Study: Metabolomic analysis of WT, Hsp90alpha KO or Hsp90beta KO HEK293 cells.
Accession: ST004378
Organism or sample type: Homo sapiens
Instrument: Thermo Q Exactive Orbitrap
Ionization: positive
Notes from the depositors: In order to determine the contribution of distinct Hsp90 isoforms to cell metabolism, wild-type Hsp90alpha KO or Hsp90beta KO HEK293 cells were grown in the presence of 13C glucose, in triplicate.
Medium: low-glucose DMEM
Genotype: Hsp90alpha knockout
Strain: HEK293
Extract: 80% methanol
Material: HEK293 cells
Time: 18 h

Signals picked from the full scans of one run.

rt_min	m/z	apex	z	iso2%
20.00	174.112	3.7e4	-	-
20.00	155.070	3.7e4	-	-
20.00	129.127	3.6e4	-	-
20.00	164.093	3.5e4	-	-
20.00	236.113	3.5e4	-	-
20.00	171.101	3.4e4	-	-
20.00	137.060	3.3e4	-	-
20.00	197.165	3.2e4	-	-
20.00	140.034	3.1e4	-	-
20.00	169.061	3.0e4	-	-
20.00	174.160	2.9e4	-	-
20.00	154.159	2.9e4	-	-
20.00	140.107	2.9e4	-	-
20.00	128.143	2.9e4	-	-
20.00	235.169	2.9e4	-	-
20.02	99.068	5.7e4	-	-
20.04	391.284	2.1e5	1	-
20.04	124.101	5.2e4	-	-
20.04	171.138	4.5e4	-	-
20.04	136.021	4.5e4	-	-
20.04	124.072	4.4e4	-	-
20.04	180.090	3.2e4	-	-
20.04	151.050	3.1e4	-	-
20.04	74.135	2.8e4	-	-
20.06	128.118	3.9e5	1	-
20.09	130.097	3.5e5	1	-
20.09	84.044	3.4e5	-	-
20.09	113.071	3.2e5	-	-
20.09	114.066	3.1e5	-	-
20.09	112.087	3.1e5	-	-
20.09	97.076	3.0e5	-	-
20.09	117.066	2.7e5	-	-
20.09	87.055	2.4e5	-	-
20.09	145.097	2.3e5	-	-
20.09	95.060	2.2e5	-	-
20.09	104.070	2.0e5	-	-
20.09	75.055	1.9e5	-	-
20.09	116.070	1.8e5	-	-
20.09	122.071	1.7e5	-	-
20.09	76.039	1.6e5	-	-
20.09	90.055	1.3e5	-	-
20.09	103.050	1.3e5	-	-
20.09	118.086	1.3e5	-	-
20.09	120.056	1.3e5	-	-
20.09	114.055	1.2e5	-	-
20.09	118.050	1.2e5	-	-
20.09	97.040	1.2e5	-	-
20.09	120.066	1.2e5	-	-
20.09	86.096	9.3e4	-	-
20.09	96.068	8.4e4	-	-
20.09	119.081	7.7e4	-	-
20.09	144.077	7.7e4	-	-
20.09	115.075	6.4e4	-	-
20.09	88.039	6.2e4	-	-
20.09	113.060	4.8e4	-	-
20.09	96.044	4.6e4	-	-
20.09	72.044	3.9e4	-	-
20.09	121.063	3.9e4	-	-
20.09	79.029	3.7e4	-	-
20.09	104.034	3.2e4	-	-
20.11	110.071	3.5e5	-	-
20.11	74.096	2.9e5	-	-
20.11	86.060	2.6e5	-	-
20.11	115.086	2.0e5	-	-
20.11	102.091	1.8e5	-	-
20.11	142.097	1.6e5	-	-
20.11	114.102	1.6e5	-	-
20.11	113.107	1.6e5	-	-
20.11	116.082	1.5e5	-	-
20.11	144.113	1.4e5	-	-
20.11	111.055	1.4e5	-	-
20.11	115.050	1.3e5	-	-
20.11	112.050	1.3e5	-	-
20.11	131.081	1.1e5	-	-
20.11	90.091	1.1e5	-	-
20.11	72.081	8.9e4	-	-
20.11	117.102	8.5e4	-	-
20.11	116.107	8.1e4	-	-
20.11	130.134	7.9e4	-	-
20.11	140.118	7.6e4	-	-
20.11	147.113	7.0e4	-	-
20.11	149.023	6.8e4	-	-
20.11	175.098	6.2e4	-	-
20.11	109.076	6.2e4	-	-
20.11	112.076	5.8e4	-	-
20.11	154.134	5.5e4	-	-
20.11	171.124	5.3e4	-	-
20.11	145.061	5.1e4	-	-
20.11	134.045	4.9e4	-	-
20.11	146.092	4.7e4	-	-
20.11	109.063	4.6e4	-	-
20.11	200.023	4.4e4	-	-
20.11	108.081	4.2e4	-	-
20.11	142.134	4.1e4	-	-
20.11	172.108	4.1e4	-	-
20.11	70.065	4.1e4	-	-
20.11	173.139	3.7e4	-	-
20.11	141.113	2.9e4	-	-
20.13	127.073	5.1e4	-	-
20.17	96.055	3.6e5	-	-
20.17	388.341	3.2e5	1	-
20.17	130.159	3.1e5	1	-
20.17	140.002	2.9e5	-	-
20.17	132.102	2.7e5	-	-
20.17	180.159	2.4e5	-	-
20.17	138.066	2.4e5	-	-
20.17	151.098	2.4e5	-	-
20.17	129.102	2.0e5	-	-
20.17	195.087	2.0e5	-	-
20.17	153.113	2.0e5	-	-
20.17	128.082	1.9e5	-	-
20.17	181.028	1.9e5	-	-
20.17	139.098	1.8e5	-	-
20.17	141.066	1.8e5	-	-
20.17	123.055	1.7e5	-	-
20.17	186.034	1.7e5	-	-
20.17	130.086	1.7e5	-	-
20.17	154.097	1.7e5	-	-
20.17	143.081	1.6e5	-	-
20.17	129.066	1.6e5	-	-
20.17	80.049	1.5e5	-	-
20.17	156.113	1.5e5	-	-
20.17	199.169	1.4e5	-	-
20.17	138.102	1.4e5	-	-
20.17	165.113	1.4e5	-	-
20.17	152.082	1.3e5	-	-
20.17	131.118	1.2e5	-	-
20.17	132.065	1.2e5	-	-
20.17	128.045	1.2e5	-	-
20.17	197.103	1.2e5	-	-
20.17	133.061	1.1e5	-	-
20.17	126.055	1.1e5	-	-
20.17	167.129	1.1e5	-	-
20.17	144.065	1.1e5	-	-
20.17	143.107	1.0e5	-	-
20.17	124.040	1.0e5	-	-
20.17	157.061	1.0e5	-	-
20.17	166.097	9.8e4	-	-
20.17	127.050	9.6e4	-	-
20.17	155.093	9.5e4	-	-
20.17	175.119	9.5e4	-	-
20.17	124.078	8.9e4	-	-
20.17	142.061	8.6e4	-	-
20.17	214.987	8.3e4	-	-
20.17	159.076	8.0e4	-	-
20.17	155.129	7.9e4	-	-
20.17	162.034	7.7e4	-	-
20.17	169.145	7.6e4	-	-
20.17	220.082	7.5e4	-	-
20.17	169.108	7.5e4	-	-
20.17	71.060	7.4e4	-	-
20.17	148.087	7.4e4	-	-
20.17	152.118	7.3e4	-	-
20.17	170.092	7.3e4	-	-
20.17	150.102	7.2e4	-	-
20.17	158.092	7.1e4	-	-
20.17	181.108	7.0e4	-	-
20.17	190.108	7.0e4	-	-
20.17	171.076	6.5e4	-	-
20.17	129.054	6.2e4	-	-
20.17	168.077	6.2e4	-	-
20.17	169.097	6.2e4	-	-
20.17	154.061	6.1e4	-	-
20.17	138.055	6.1e4	-	-
20.17	304.248	5.9e4	-	-
20.17	142.086	5.9e4	-	-
20.17	196.004	5.8e4	-	-
20.17	144.102	5.8e4	-	-
20.17	185.092	5.4e4	-	-
20.17	183.124	5.4e4	-	-
20.17	172.071	5.3e4	-	-
20.17	155.081	5.3e4	-	-
20.17	171.113	5.2e4	-	-
20.17	157.097	5.2e4	-	-
20.17	141.077	5.2e4	-	-
20.17	127.039	5.2e4	-	-
20.17	157.108	4.9e4	-	-
20.17	135.066	4.9e4	-	-
20.17	112.039	4.8e4	-	-
20.17	158.117	4.8e4	-	-
20.17	199.001	4.6e4	-	-
20.17	153.066	4.6e4	-	-
20.17	182.092	4.5e4	-	-
20.17	176.093	4.5e4	-	-
20.17	169.072	4.4e4	-	-
20.17	160.097	4.4e4	-	-
20.17	188.092	4.2e4	-	-
20.17	160.060	4.1e4	-	-
20.17	146.081	4.1e4	-	-
20.17	168.113	4.1e4	-	-
20.17	127.061	4.0e4	-	-
20.17	170.128	4.0e4	-	-
20.17	132.113	4.0e4	-	-
20.17	172.097	3.9e4	-	-
20.17	166.086	3.9e4	-	-
20.17	174.076	3.8e4	-	-
20.17	165.066	3.8e4	-	-
20.17	185.140	3.7e4	-	-
20.17	172.060	3.7e4	-	-
20.17	160.108	3.7e4	-	-
